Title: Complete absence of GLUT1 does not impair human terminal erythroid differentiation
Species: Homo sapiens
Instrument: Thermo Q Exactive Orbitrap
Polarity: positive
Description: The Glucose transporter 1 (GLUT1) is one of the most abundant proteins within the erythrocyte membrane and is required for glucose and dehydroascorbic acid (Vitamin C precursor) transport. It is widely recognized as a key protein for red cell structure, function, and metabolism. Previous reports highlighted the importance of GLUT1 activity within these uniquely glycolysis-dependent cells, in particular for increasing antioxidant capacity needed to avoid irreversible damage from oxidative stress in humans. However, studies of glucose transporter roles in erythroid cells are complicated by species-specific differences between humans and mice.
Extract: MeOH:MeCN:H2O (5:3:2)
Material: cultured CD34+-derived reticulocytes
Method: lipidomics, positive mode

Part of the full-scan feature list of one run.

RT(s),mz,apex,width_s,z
246,528.322,2.2e4,29,-
247,241.222,2.4e4,27,-
248,239.225,8.1e4,66,-
248,183.138,3.0e4,84,-
248,216.123,2.5e4,69,-
248,211.169,2.3e4,17,-
250,378.199,8.9e4,85,-
250,248.035,3.8e4,73,-
250,181.170,3.7e4,104,-
250,159.117,3.1e4,74,-
250,177.091,2.9e4,80,-
250,332.170,2.9e4,69,-
250,467.243,2.7e4,57,-
250,410.326,2.7e4,82,-
250,173.117,2.4e4,14,-
251,205.004,4.6e4,85,-
251,269.175,4.5e4,90,-
251,212.128,2.9e4,46,-
251,346.186,2.8e4,56,-
251,250.144,2.5e4,43,-
251,401.159,2.5e4,23,-
251,161.132,2.2e4,65,-
252,252.167,6.2e4,84,-
252,195.138,6.0e4,104,-
252,192.074,4.7e4,102,-
252,283.154,4.5e4,87,-
252,199.096,4.2e4,86,-
252,186.993,3.5e4,59,-
252,283.117,2.6e4,8,-
252,383.221,2.4e4,43,-
252,147.117,2.3e4,37,-
252,376.186,2.2e4,9,-
252,133.101,2.1e4,26,-
254,285.298,1.3e5,80,-
254,334.186,7.8e4,86,-
254,153.091,7.5e4,98,-
254,211.133,6.4e4,97,-
254,181.122,6.4e4,99,-
254,239.128,5.5e4,93,-
254,643.346,4.1e4,84,-
254,199.169,3.7e4,99,-
254,269.138,3.6e4,94,-
254,171.065,3.5e4,74,-
254,193.086,2.8e4,63,-
254,299.185,2.7e4,60,-
254,357.191,2.6e4,27,-
254,245.138,2.6e4,40,-
254,601.487,2.4e4,10,-
254,267.123,2.3e4,13,-
254,231.123,2.2e4,22,-
254,277.216,2.1e4,17,-
254,355.211,2.0e4,10,-
255,183.102,9.4e4,87,-
255,192.110,9.2e4,80,-
255,139.075,6.8e4,87,-
255,141.091,5.5e4,94,-
255,449.273,4.9e4,76,-
255,139.112,4.0e4,100,-
255,142.142,3.8e4,80,-
255,218.010,3.6e4,99,-
255,180.138,2.8e4,20,-
255,231.159,2.6e4,84,-
255,321.206,2.6e4,18,-
255,270.170,2.4e4,20,-
256,195.102,4.4e4,89,-
256,220.169,4.0e4,89,-
256,450.248,3.6e4,81,-
256,219.138,3.5e4,90,-
256,453.224,3.2e4,22,-
256,242.139,3.0e4,73,-
256,179.143,2.8e4,82,-
256,257.211,2.7e4,84,-
256,249.148,2.5e4,47,-
256,272.149,2.5e4,60,-
256,508.290,2.0e4,16,-
258,505.198,4.2e4,89,-
258,387.180,3.3e4,81,-
258,314.147,2.8e4,52,-
258,277.285,2.7e4,12,-
258,225.185,2.4e4,73,-
258,252.159,2.3e4,31,-
259,419.226,7.6e4,85,-
259,415.211,3.9e4,93,-
259,299.149,3.4e4,74,-
259,211.096,2.9e4,63,-
259,316.175,2.8e4,53,-
259,237.041,2.6e4,47,-
259,287.149,2.6e4,44,-
259,353.341,2.5e4,31,-
259,398.144,2.3e4,13,-
259,424.218,2.3e4,17,-
259,313.237,2.3e4,16,-
259,325.164,2.2e4,49,-
260,284.186,4.2e4,84,-
260,526.281,3.9e4,78,-
260,439.188,2.8e4,47,-
260,329.159,2.6e4,22,-
260,163.148,2.5e4,25,-
260,293.211,2.4e4,22,-
260,208.133,2.3e4,8,-
261,480.322,5.4e4,78,-
261,172.097,2.3e4,23,-
263,171.101,6.5e4,86,-
263,277.143,3.2e4,93,-
263,430.243,3.2e4,84,-
263,512.415,2.6e4,26,-
264,237.148,4.0e4,95,-
264,152.071,2.8e4,81,-
264,210.149,2.7e4,84,-
264,265.216,2.4e4,26,-
264,132.133,2.2e4,16,-
264,184.181,2.0e4,5,-
265,720.410,4.5e4,77,-
265,221.154,2.9e4,91,-
267,233.154,3.2e4,78,-
267,243.159,3.2e4,72,-
267,205.122,3.1e4,76,-
267,502.235,3.0e4,76,-
267,235.133,2.8e4,81,-
267,173.117,2.4e4,23,-
267,244.154,2.2e4,10,-
267,252.020,2.0e4,18,-
268,204.020,1.3e5,73,-
268,265.143,6.6e4,100,-
268,227.128,6.4e4,97,-
268,183.078,6.3e4,109,-
268,318.191,6.0e4,87,-
268,274.274,5.5e4,91,-
268,196.133,4.4e4,97,-
268,304.175,4.1e4,78,-
268,223.097,4.0e4,90,-
268,136.084,4.0e4,84,-
268,182.190,3.9e4,93,-
268,255.123,3.4e4,77,-
268,228.159,3.3e4,94,-
268,394.243,3.2e4,38,-
268,302.196,3.0e4,57,-
268,295.154,3.0e4,76,-
268,230.139,2.9e4,82,-
268,267.195,2.8e4,85,-
268,229.107,2.7e4,55,-
268,502.373,2.5e4,9,-
268,283.175,2.4e4,34,-
268,259.190,2.0e4,8,-
269,290.160,9.9e4,85,-
269,274.165,4.5e4,85,-
269,241.143,4.2e4,89,-
269,253.143,4.0e4,95,-
269,292.175,2.9e4,77,-
271,271.190,3.1e4,80,-
271,464.373,2.9e4,82,-
271,278.160,2.8e4,80,-
271,339.180,2.6e4,7,-
271,399.249,2.6e4,20,-
271,424.363,2.4e4,51,-
271,364.196,2.4e4,13,-
271,241.107,2.4e4,22,-
271,368.425,2.3e4,7,-
271,679.366,2.3e4,21,-
272,357.191,2.7e4,13,-
273,276.144,3.1e4,76,-
274,271.154,3.2e4,82,-
274,281.138,2.8e4,59,-
274,332.206,2.5e4,65,-
274,151.097,2.5e4,34,-
274,530.981,2.4e4,10,-
274,198.112,2.2e4,9,-
274,433.004,2.1e4,13,-
276,336.201,4.9e4,80,-
276,248.050,4.4e4,74,-
276,181.086,4.0e4,85,-
276,187.096,3.2e4,89,-
276,257.168,3.2e4,103,-
276,245.056,2.6e4,53,-
277,271.050,1.7e5,63,-
277,212.037,9.7e4,63,-
277,161.096,8.3e4,89,-
277,208.118,6.7e4,78,-
277,231.068,5.4e4,61,-
277,262.150,5.2e4,43,-
277,376.231,4.9e4,26,-
277,702.399,4.6e4,82,-
277,213.112,4.3e4,90,-
277,436.341,4.1e4,35,-
277,413.232,4.1e4,86,-
277,225.148,3.8e4,97,-
277,661.357,3.6e4,77,-
277,255.195,3.6e4,94,-
277,136.940,3.1e4,9,-
277,309.206,2.9e4,65,-
277,316.212,2.8e4,43,-
277,245.138,2.5e4,20,-
277,249.149,2.5e4,10,-
277,147.117,2.3e4,26,-
277,191.143,2.3e4,9,-
277,194.154,2.2e4,46,-
277,128.107,2.2e4,5,-
277,282.170,2.1e4,12,-
278,169.086,1.2e5,98,-
278,193.006,1.2e5,65,-
278,228.020,1.1e5,76,-
278,184.170,8.6e4,91,-
278,202.092,8.6e4,49,-
278,360.208,7.5e4,87,-
278,137.096,7.0e4,94,-
278,135.084,5.8e4,87,-
278,165.091,4.6e4,97,-
278,170.165,4.1e4,109,-
278,392.228,3.9e4,87,-
278,169.122,3.8e4,100,-
278,538.317,3.8e4,87,-
278,362.217,3.7e4,90,-
278,200.128,3.2e4,90,-
278,209.128,3.1e4,90,-
278,195.186,3.0e4,94,-
278,313.164,3.0e4,77,-
278,448.254,2.7e4,21,-
278,241.180,2.6e4,87,-
278,132.143,2.6e4,14,-
278,132.133,2.5e4,20,-
278,287.149,2.4e4,16,-
278,270.170,2.2e4,9,-
278,286.165,1.9e4,9,-
280,190.107,5.4e4,81,-
280,156.138,3.9e4,94,-
280,295.190,3.3e4,95,-
280,267.172,3.2e4,103,-
280,180.138,2.5e4,13,-
280,189.091,2.3e4,7,-
280,355.284,2.3e4,10,-
280,721.413,2.3e4,8,-
280,211.169,2.1e4,14,-
281,288.066,7.2e4,60,-
281,430.259,5.7e4,91,-
281,339.180,3.0e4,5,-
281,394.243,2.9e4,9,-
281,226.144,2.8e4,76,-
281,313.237,2.7e4,10,-
281,546.400,2.4e4,9,-
281,399.249,2.1e4,5,-
282,234.133,2.5e4,8,-
282,283.117,2.0e4,7,-
284,209.201,8.2e4,165,-
284,230.024,4.4e4,70,-
284,505.083,2.4e4,5,-
285,256.184,8.4e4,106,-
285,678.363,6.1e4,85,-
285,469.092,5.7e4,40,-
285,227.206,5.5e4,56,-
285,435.142,4.8e4,42,-
285,470.090,4.5e4,50,-
285,471.088,4.3e4,40,-
285,752.400,2.9e4,5,-
285,394.249,2.5e4,8,-
285,437.138,2.4e4,16,-
286,225.209,1.7e5,57,-
286,211.193,1.2e5,52,-
286,180.102,9.1e4,22,-
286,255.103,7.3e4,5,-
286,304.300,5.2e4,55,-
286,166.086,4.7e4,82,-
286,213.191,4.3e4,50,-
286,326.378,3.9e4,56,-
286,277.285,3.8e4,18,-
286,451.119,3.7e4,33,-
286,164.092,2.8e4,17,-
288,200.096,1.5e5,5,-
288,236.072,1.5e5,5,-
288,279.148,1.4e5,6,-
288,158.972,1.4e5,8,-
288,217.111,1.4e5,5,-
288,182.022,1.4e5,6,-
288,221.222,1.3e5,6,-
288,159.033,1.3e5,5,-
288,206.992,1.3e5,6,-
288,219.127,1.2e5,5,-
288,263.160,1.1e5,6,-
288,226.023,1.1e5,5,-
288,208.991,1.0e5,4,-
288,211.012,9.2e4,6,-
288,260.154,9.0e4,6,-
288,179.048,8.9e4,6,-
288,217.012,8.8e4,16,-
288,263.092,8.6e4,5,-
288,216.981,8.5e4,6,-
288,241.086,7.3e4,5,-
288,198.080,7.3e4,4,-
288,368.425,7.0e4,8,-
288,279.184,6.5e4,5,-
288,236.012,6.5e4,6,-
288,175.064,6.3e4,6,-
288,186.080,6.0e4,6,-
288,215.983,5.9e4,5,-
288,174.957,5.8e4,5,-
288,175.955,5.6e4,5,-
288,177.043,5.5e4,5,-
288,136.112,5.5e4,91,-
288,277.169,5.3e4,5,-
288,177.080,5.2e4,5,-
288,172.976,4.9e4,9,-
288,244.060,4.7e4,16,-
288,236.043,4.6e4,42,-
288,222.065,3.9e4,16,-
288,176.983,3.8e4,5,-
289,216.028,1.6e5,6,-
289,216.053,1.5e5,6,-
289,180.045,1.5e5,6,-
289,202.994,1.2e5,6,-
289,160.006,1.1e5,6,-
289,159.970,8.9e4,6,-
289,193.191,8.8e4,5,-
289,127.123,8.4e4,17,-
289,143.981,8.4e4,6,-
289,216.017,8.2e4,5,-
289,176.997,8.0e4,5,-
289,239.978,8.0e4,5,-
289,175.985,7.7e4,6,-
289,142.991,7.6e4,6,-
289,237.063,7.3e4,5,-
289,380.183,6.1e4,6,-
289,398.194,5.6e4,6,-
289,129.102,5.3e4,4,-
289,205.191,3.8e4,5,-
289,327.272,2.7e4,5,-
290,231.218,1.3e5,6,-
290,280.954,9.1e4,5,-
290,145.097,7.8e4,4,-
290,257.233,6.1e4,4,-
290,202.228,5.9e4,5,-
290,458.406,5.4e4,5,-
290,616.176,5.1e4,6,-
290,281.952,4.0e4,5,-
291,213.207,7.7e4,5,-
291,377.276,4.4e4,6,-
293,205.065,5.3e4,8,-
293,226.988,5.2e4,6,-
293,265.123,4.0e4,8,-
